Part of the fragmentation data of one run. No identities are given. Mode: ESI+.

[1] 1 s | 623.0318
m/z 125.994(50); 269.935(61); 289.944(96); 290.927(54); 291.937(45); 331.955(126); 351.959(95); 353.956(50); 373.969(52); 393.972(172); 395.967(47); 413.978(145); 415.972(137); 455.990(196); 457.984(61); 475.995(235); 477.989(351); 478.988(51); 540.006(927); 541.010(127); 558.016(351); 623.032(1000)

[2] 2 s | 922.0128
m/z 301.139(64); 678.965(37); 789.990(58); 790.940(48); 922.016(1000)

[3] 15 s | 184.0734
m/z 98.965(156); 98.985(628); 102.093(45); 104.109(89); 109.075(64); 116.995(61); 123.043(105); 125.002(1000); 153.113(39); 166.092(47); 167.081(37); 184.076(679)

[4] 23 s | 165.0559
m/z 95.049(41); 102.047(37); 103.056(528); 104.059(85); 107.049(36); 110.038(33); 115.059(26); 119.052(33); 120.083(1000); 121.084(154); 132.084(29); 149.048(45); 153.036(29)

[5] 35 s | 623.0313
m/z 287.947(58); 289.944(95); 290.930(63); 329.954(70); 331.952(146); 351.960(124); 353.954(60); 373.966(55); 393.970(259); 413.979(160); 415.972(140); 416.966(54); 455.988(226); 457.982(69); 475.994(257); 477.988(401); 539.911(63); 540.004(1000); 541.002(118); 558.016(394); 559.021(69); 623.032(875)

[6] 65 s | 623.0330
m/z 125.994(48); 287.946(48); 289.944(51); 290.928(53); 291.941(62); 329.956(49); 331.949(133); 351.959(78); 353.956(52); 393.970(231); 413.977(157); 415.970(154); 455.989(220); 457.982(64); 475.995(239); 477.989(418); 478.986(69); 540.006(1000); 541.008(129); 558.017(341); 559.019(55); 623.033(956)

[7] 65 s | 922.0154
m/z 301.135(77); 302.117(29); 349.076(26); 677.779(27); 677.990(35); 787.880(33); 789.978(55); 922.017(1000)

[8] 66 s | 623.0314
m/z 269.937(51); 287.951(51); 289.944(67); 291.938(48); 331.955(141); 333.951(51); 351.958(93); 353.958(61); 373.965(56); 393.973(239); 413.978(167); 415.972(157); 416.961(49); 455.987(229); 457.986(76); 475.994(246); 477.991(419); 478.998(55); 540.006(1000); 541.007(139); 558.016(330); 623.031(928)

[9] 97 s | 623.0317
m/z 125.993(49); 269.939(57); 287.949(46); 289.944(86); 290.929(50); 291.939(57); 329.957(47); 331.955(117); 351.962(110); 393.970(277); 395.965(67); 413.975(149); 415.972(181); 455.984(177); 457.983(75); 475.993(219); 477.987(376); 478.986(59); 540.005(1000); 541.013(139); 558.016(311); 623.032(939)

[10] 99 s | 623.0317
m/z 269.936(49); 289.943(77); 290.928(43); 311.952(50); 329.961(55); 331.952(127); 351.960(99); 353.952(48); 373.964(44); 393.969(227); 413.976(151); 415.974(117); 455.986(217); 457.981(73); 475.991(245); 477.990(404); 478.983(44); 540.006(1000); 541.010(149); 558.018(372); 559.021(47); 623.031(857)

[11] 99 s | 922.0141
m/z 239.053(25); 301.135(28); 922.014(1000)

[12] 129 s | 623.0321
m/z 245.937(56); 287.948(57); 289.948(60); 291.939(68); 331.953(141); 349.967(44); 351.959(79); 353.955(56); 373.959(52); 393.971(250); 413.977(178); 415.971(149); 455.988(219); 457.986(77); 475.992(235); 477.988(380); 478.987(51); 540.006(1000); 541.009(105); 558.016(314); 559.022(45); 623.031(842)

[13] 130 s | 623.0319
m/z 125.993(53); 269.938(56); 289.944(59); 290.929(57); 291.939(68); 331.952(146); 351.958(77); 353.958(54); 373.969(55); 393.968(232); 395.969(61); 413.975(154); 415.973(192); 455.986(200); 457.979(86); 475.995(229); 477.989(415); 478.986(54); 540.005(1000); 541.008(125); 558.015(339); 623.032(863)

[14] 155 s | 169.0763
m/z 115.057(160); 116.061(53); 140.047(35); 142.069(163); 150.125(28); 169.078(1000)

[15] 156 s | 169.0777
m/z 105.074(46); 110.065(37); 115.056(301); 116.038(48); 116.055(71); 142.065(46); 169.078(1000)

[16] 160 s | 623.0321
m/z 125.995(47); 287.940(44); 289.940(74); 290.931(45); 331.952(114); 333.953(47); 351.963(86); 353.952(50); 393.970(207); 395.966(47); 413.977(164); 415.974(117); 416.959(46); 455.983(188); 457.985(86); 475.990(223); 477.988(364); 540.006(1000); 541.002(111); 558.016(321); 559.023(46); 623.030(987)

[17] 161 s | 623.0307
m/z 125.994(52); 204.979(44); 269.938(56); 287.947(47); 289.946(73); 290.934(45); 329.954(50); 331.956(120); 351.960(94); 352.945(49); 373.965(48); 393.969(211); 413.977(155); 415.969(120); 455.985(194); 457.985(55); 475.994(220); 477.988(359); 540.004(1000); 541.005(118); 558.015(290); 623.031(772)

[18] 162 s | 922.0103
m/z 301.011(51); 301.073(790); 301.153(54); 302.068(99); 920.312(27); 922.012(1000)

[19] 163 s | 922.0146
m/z 295.087(32); 301.062(149); 301.127(68); 302.137(43); 303.081(35); 767.180(41); 922.023(1000)

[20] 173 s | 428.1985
m/z 103.057(44); 104.110(218); 125.001(115); 126.101(44); 141.108(49); 184.043(115); 184.074(1000); 185.077(103); 198.050(48); 201.120(61); 204.060(46); 206.086(42); 219.116(54); 220.061(113); 224.100(46); 245.138(80); 290.051(44); 365.975(42); 412.258(42); 428.204(118)

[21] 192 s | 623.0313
m/z 269.941(50); 289.942(94); 290.928(72); 311.947(51); 329.959(51); 331.953(128); 351.962(81); 353.961(66); 393.968(250); 395.966(49); 413.979(194); 415.970(119); 455.986(207); 457.988(62); 475.994(260); 477.991(391); 539.904(52); 540.006(1000); 541.008(122); 558.016(360); 559.024(49); 623.030(838)

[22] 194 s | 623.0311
m/z 269.938(52); 287.949(62); 289.943(94); 290.928(54); 329.956(67); 331.954(131); 333.952(49); 351.961(96); 353.958(63); 391.973(51); 393.972(216); 413.980(154); 415.972(142); 455.987(182); 457.980(70); 475.997(268); 477.989(411); 478.989(49); 540.006(1000); 541.001(109); 558.015(340); 623.034(901)

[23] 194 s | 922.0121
m/z 104.112(36); 202.052(39); 301.141(67); 371.128(36); 420.158(39); 631.229(38); 677.972(85); 716.979(37); 789.997(50); 809.992(37); 922.008(1000)

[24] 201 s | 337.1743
m/z 114.068(24); 124.078(101); 125.080(32); 134.997(28); 136.075(301); 137.080(52); 164.073(1000); 165.073(132); 179.079(29); 180.063(55); 182.046(29); 182.082(100); 206.098(27); 217.107(36); 220.057(27); 237.078(24); 250.116(28); 255.209(25); 260.139(29); 262.990(31); 278.156(26); 290.134(24)

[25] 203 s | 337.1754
m/z 96.036(26); 122.058(39); 124.078(107); 125.002(30); 136.079(356); 164.074(1000); 165.074(110); 175.091(27); 182.062(55); 182.084(196); 184.069(38); 188.005(26); 192.086(30); 232.135(28); 236.058(28); 240.151(27); 251.104(33); 253.099(30); 303.130(30); 305.118(30); 305.153(42); 331.205(40)

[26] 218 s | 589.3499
m/z 112.077(54); 141.021(62); 170.133(48); 184.069(109); 185.073(58); 199.019(49); 228.124(49); 276.030(50); 286.145(48); 289.152(45); 338.008(53); 361.157(49); 411.290(164); 412.300(46); 413.314(1000); 414.322(278); 415.234(48); 415.323(65); 587.247(91); 587.319(98); 587.349(113); 589.344(753)

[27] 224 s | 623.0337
m/z 269.937(68); 287.948(60); 289.944(105); 290.928(53); 291.938(53); 331.957(127); 351.960(117); 353.957(54); 391.976(46); 393.969(269); 413.975(184); 415.969(131); 416.957(47); 455.987(220); 457.982(66); 475.995(268); 477.990(479); 478.990(49); 540.007(1000); 541.010(127); 558.015(399); 623.031(883)

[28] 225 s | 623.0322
m/z 204.975(45); 269.935(47); 289.942(76); 291.941(40); 329.958(44); 331.952(123); 333.949(50); 351.958(71); 353.942(41); 393.968(262); 395.962(43); 413.977(169); 415.969(129); 455.987(246); 457.980(50); 475.993(223); 477.989(353); 540.006(1000); 541.005(125); 558.018(300); 559.018(56); 623.031(834)

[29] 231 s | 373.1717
m/z 113.021(72); 119.050(61); 146.060(80); 157.102(60); 175.053(60); 178.051(86); 182.094(74); 183.124(61); 184.975(69); 186.070(95); 197.152(64); 211.079(63); 218.039(179); 218.080(820); 219.083(157); 220.059(242); 226.092(71); 229.094(67); 236.084(63); 268.105(73); 341.140(61); 373.168(1000)

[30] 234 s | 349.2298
m/z 98.978(45); 104.110(41); 121.100(59); 125.005(55); 128.051(38); 131.087(40); 136.075(342); 147.085(47); 149.134(47); 161.075(48); 164.071(1000); 176.076(47); 184.071(117); 196.097(118); 196.124(41); 229.099(46); 231.088(51); 256.104(62); 271.104(59); 275.099(44); 283.208(55); 295.214(44)

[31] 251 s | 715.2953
m/z 155.097(93); 238.092(94); 255.123(73); 257.130(169); 258.120(68); 283.117(105); 285.124(105); 315.132(86); 317.145(465); 318.152(155); 337.118(374); 338.089(87); 338.122(101); 339.066(85); 339.130(1000); 340.130(88); 369.142(225); 371.163(329); 372.167(89); 462.273(69); 554.258(151); 560.270(69)

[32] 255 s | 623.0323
m/z 125.994(44); 287.944(41); 289.942(77); 331.955(104); 333.950(44); 351.958(91); 353.956(45); 393.969(251); 395.970(50); 413.974(138); 415.974(158); 416.960(42); 455.987(201); 457.980(61); 475.992(205); 477.989(394); 478.988(39); 540.006(1000); 541.003(114); 558.016(339); 559.017(45); 623.031(939)

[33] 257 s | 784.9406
m/z 184.074(83); 319.244(41); 337.252(138); 338.252(39); 395.257(43); 413.263(79); 462.267(839); 463.271(271); 464.266(82); 480.278(355); 481.281(98); 482.281(31); 484.246(52); 498.284(178); 499.295(66); 502.260(94); 516.295(74); 520.270(229); 521.273(79); 538.280(1000); 539.284(256); 540.279(90)

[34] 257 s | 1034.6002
m/z 126.024(12); 319.240(19); 337.251(122); 338.254(37); 462.266(1000); 463.269(321); 464.268(100); 465.268(20); 480.276(480); 481.280(154); 482.279(48); 483.282(10); 498.287(313); 499.291(102); 500.291(32); 516.298(117); 517.303(39); 518.299(11); 1031.598(48); 1032.600(36)

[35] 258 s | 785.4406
m/z 184.073(137); 337.249(175); 338.252(46); 395.254(42); 413.265(73); 462.149(39); 462.266(1000); 463.269(291); 464.269(104); 480.278(312); 481.283(97); 484.250(50); 498.288(148); 499.295(62); 502.261(125); 503.267(37); 516.300(87); 520.271(204); 521.270(80); 538.280(931); 539.287(334); 540.279(124)

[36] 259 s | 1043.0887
m/z 337.250(39); 462.190(47); 462.264(584); 463.270(209); 464.268(64); 480.276(585); 481.284(162); 482.271(86); 498.288(704); 499.290(167); 500.288(95); 516.294(394); 517.299(97); 520.271(64); 533.324(53); 538.280(1000); 539.283(284); 540.281(104); 1013.592(35); 1031.606(377); 1032.604(218); 1033.595(119)

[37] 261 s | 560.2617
m/z 96.050(13); 148.007(17); 180.069(13); 242.016(26); 313.122(12); 317.113(13); 327.227(15); 337.250(50); 501.228(12); 506.242(15); 516.205(18); 524.197(15); 524.236(18); 525.241(34); 534.191(14); 540.240(12); 554.258(38); 556.257(12); 557.255(13); 558.235(45); 558.347(12); 560.263(1000)

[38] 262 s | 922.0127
m/z 147.993(40); 301.142(56); 462.215(52); 462.262(165); 476.213(39); 554.254(161); 556.254(55); 560.264(104); 595.243(50); 622.035(45); 626.314(42); 646.408(39); 750.706(38); 918.454(59); 922.023(1000)

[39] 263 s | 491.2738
m/z 158.062(17); 159.057(376); 160.060(43); 173.071(29); 184.079(15); 219.077(20); 233.094(194); 234.093(29); 258.179(16); 268.163(17); 269.178(12); 282.182(12); 285.195(583); 286.200(109); 287.204(18); 299.228(18); 310.178(23); 327.213(13); 342.213(13); 359.230(1000); 360.232(208); 361.245(24)

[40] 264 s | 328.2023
m/z 95.065(51); 115.055(47); 117.071(84); 147.081(296); 166.095(45); 194.123(67); 196.141(73); 210.081(44); 228.096(46); 229.104(65); 233.036(122); 240.120(88); 251.056(51); 253.050(51); 253.086(65); 253.118(129); 254.099(49); 254.133(121); 268.178(69); 296.176(1000); 297.177(157); 328.204(120)

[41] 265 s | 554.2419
m/z 104.101(20); 104.116(16); 125.002(51); 135.120(19); 148.005(57); 184.074(1000); 185.077(56); 258.090(25); 395.262(23); 413.269(24); 484.241(30); 503.243(19); 518.228(36); 521.272(18); 534.320(16); 536.242(97); 537.241(31); 538.243(21); 538.275(32); 552.301(17); 552.346(26); 554.247(860)

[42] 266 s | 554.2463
m/z 104.108(55); 148.005(15); 184.074(1000); 185.077(62); 186.079(17); 225.040(14); 337.278(13); 413.277(18); 484.252(17); 502.256(32); 518.221(26); 519.212(16); 521.251(13); 534.315(25); 536.223(53); 537.206(14); 537.247(17); 538.229(15); 538.263(16); 544.284(17); 552.341(26); 554.245(511)

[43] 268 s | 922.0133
m/z 114.073(45); 184.068(51); 248.092(43); 297.224(41); 300.997(41); 302.145(47); 303.096(48); 462.232(51); 462.268(75); 463.270(53); 549.269(47); 554.248(77); 555.242(51); 560.242(86); 560.273(101); 561.260(76); 574.271(52); 582.247(48); 677.981(48); 789.981(54); 919.367(48); 922.017(1000)

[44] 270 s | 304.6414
m/z 121.099(165); 131.020(188); 158.081(161); 176.077(234); 176.156(213); 177.133(165); 213.167(229); 222.126(170); 272.094(206); 274.217(1000)

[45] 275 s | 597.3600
m/z 147.965(100); 148.004(1000); 172.077(89); 184.073(447); 385.311(221); 415.265(215); 417.191(85); 417.278(387); 418.283(130); 435.288(85); 436.272(95); 453.295(84); 471.311(93); 523.264(137); 540.265(198); 541.292(109); 542.153(104); 542.278(635); 543.299(291); 560.298(251); 561.313(203); 578.310(104)

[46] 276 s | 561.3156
m/z 99.994(56); 109.078(88); 161.132(91); 175.017(55); 175.157(64); 184.075(63); 201.138(68); 349.261(347); 350.255(137); 367.248(105); 367.278(152); 368.277(85); 385.219(137); 385.284(1000); 386.283(253); 387.266(77); 387.296(66); 448.124(57); 536.753(55); 542.600(60); 559.329(73); 561.319(472)

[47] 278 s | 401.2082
m/z 97.014(166); 99.029(69); 111.029(184); 116.018(120); 140.145(156); 162.024(106); 180.174(92); 192.177(83); 194.192(462); 195.192(72); 209.136(645); 210.139(98); 238.169(79); 240.196(1000); 241.199(175); 252.181(74); 255.138(68); 264.195(131); 280.176(75); 281.157(70); 298.183(386); 401.206(402)

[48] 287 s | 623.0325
m/z 125.992(54); 287.947(50); 289.945(76); 290.928(45); 291.939(53); 329.957(49); 331.952(131); 351.962(107); 353.956(48); 393.971(235); 395.967(49); 413.977(146); 415.974(137); 455.988(192); 457.982(72); 475.992(225); 477.989(411); 478.989(48); 540.006(1000); 541.011(120); 558.016(336); 623.032(892)

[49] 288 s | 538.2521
m/z 104.109(45); 125.004(42); 148.003(34); 184.013(29); 184.074(480); 185.073(55); 186.085(13); 282.031(14); 361.240(14); 486.264(23); 502.231(118); 503.238(20); 504.241(15); 504.275(19); 518.326(32); 520.111(20); 520.233(266); 521.252(82); 522.167(15); 522.204(19); 522.251(33); 538.250(1000)

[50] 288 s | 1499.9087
m/z 415.227(24); 464.164(30); 464.281(439); 465.288(167); 466.284(47); 482.205(30); 482.292(394); 483.296(106); 484.308(31); 500.302(1000); 501.302(283); 502.250(30); 502.309(128); 522.262(28); 523.292(23); 999.516(95); 999.614(356); 1000.452(27); 1000.612(274); 1001.535(46); 1001.611(121); 1002.617(84)

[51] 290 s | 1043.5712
m/z 464.279(122); 465.262(24); 482.299(45); 500.305(64); 504.247(46); 522.181(27); 522.282(375); 523.284(174); 524.285(58); 543.275(25); 544.147(35); 544.269(1000); 545.203(43); 545.271(286); 546.205(37); 546.277(78); 547.207(27); 547.279(29); 1021.505(32); 1023.571(49); 1039.545(31); 1043.560(102)

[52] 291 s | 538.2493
m/z 104.110(50); 105.114(19); 124.998(53); 143.011(21); 147.999(43); 184.074(1000); 185.078(62); 186.082(18); 241.079(12); 258.112(13); 287.149(12); 395.272(13); 486.260(15); 502.223(38); 503.239(30); 518.307(28); 519.305(18); 520.161(14); 520.243(114); 521.251(56); 536.241(14); 538.249(378)

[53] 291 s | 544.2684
m/z 109.107(19); 125.001(19); 165.094(79); 166.090(30); 173.101(16); 175.153(28); 184.071(23); 235.058(21); 242.013(29); 273.129(16); 289.143(17); 290.246(20); 321.222(16); 371.209(47); 508.250(18); 524.235(22); 525.231(21); 526.245(32); 538.250(50); 542.219(19); 542.254(21); 544.268(1000)

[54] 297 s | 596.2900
m/z 148.006(17); 184.070(31); 201.165(16); 241.199(11); 295.249(12); 310.124(11); 383.292(17); 383.333(12); 518.199(17); 519.213(13); 538.277(12); 539.165(12); 539.199(19); 539.230(14); 542.265(19); 544.279(13); 560.272(33); 578.286(112); 579.282(45); 580.238(15); 594.278(59); 596.295(1000)

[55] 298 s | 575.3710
m/z 104.112(84); 126.022(198); 145.104(137); 148.004(159); 159.118(173); 184.074(604); 227.181(208); 241.200(89); 250.112(92); 253.196(172); 379.301(347); 399.299(98); 502.297(94); 504.317(1000); 505.272(124); 505.317(343); 506.311(111); 522.323(108); 524.265(96); 542.253(105); 542.290(91); 560.308(112)

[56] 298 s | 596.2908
m/z 175.147(33); 184.080(29); 197.081(34); 255.211(54); 287.075(33); 345.214(34); 365.317(29); 381.306(39); 387.287(28); 526.282(30); 539.220(67); 542.249(24); 542.301(27); 560.253(36); 561.284(30); 576.271(47); 578.277(128); 579.282(54); 580.245(26); 580.303(27); 594.286(210); 596.297(1000)

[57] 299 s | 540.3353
m/z 104.109(167); 147.999(101); 159.120(61); 184.075(1000); 185.074(148); 186.072(43); 197.132(51); 201.162(46); 213.168(54); 250.116(43); 253.194(127); 379.303(131); 502.204(50); 502.293(52); 502.319(58); 504.234(63); 504.304(61); 520.249(94); 520.340(96); 521.338(56); 522.210(44); 538.244(184)

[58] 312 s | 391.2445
m/z 107.093(99); 108.051(53); 109.106(51); 119.088(73); 147.111(69); 161.130(49); 162.169(73); 171.119(60); 177.134(52); 181.116(86); 182.125(60); 187.150(65); 199.147(71); 215.179(72); 223.153(57); 231.146(56); 243.168(67); 315.229(49); 339.270(74); 371.130(71); 389.229(113); 391.240(1000)

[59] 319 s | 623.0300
m/z 269.940(38); 289.946(44); 290.927(39); 291.941(38); 331.950(143); 333.948(59); 351.963(64); 352.940(37); 353.952(51); 373.967(47); 393.973(229); 413.977(131); 415.971(146); 455.988(144); 457.983(72); 475.998(221); 477.989(382); 540.008(1000); 541.007(87); 558.015(286); 559.015(59); 623.031(897)

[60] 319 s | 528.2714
m/z 112.044(11); 176.107(9); 181.080(9); 184.027(10); 184.072(49); 189.170(10); 190.080(12); 204.138(10); 214.045(9); 225.138(10); 285.221(12); 460.963(11); 508.163(11); 522.258(19); 526.254(17); 526.336(12); 528.270(1000)

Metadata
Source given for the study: animalia
MS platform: maXis
Preparation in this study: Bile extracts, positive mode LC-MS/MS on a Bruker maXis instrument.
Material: bile
Method: positive mode LC-MS/MS, maXis
Data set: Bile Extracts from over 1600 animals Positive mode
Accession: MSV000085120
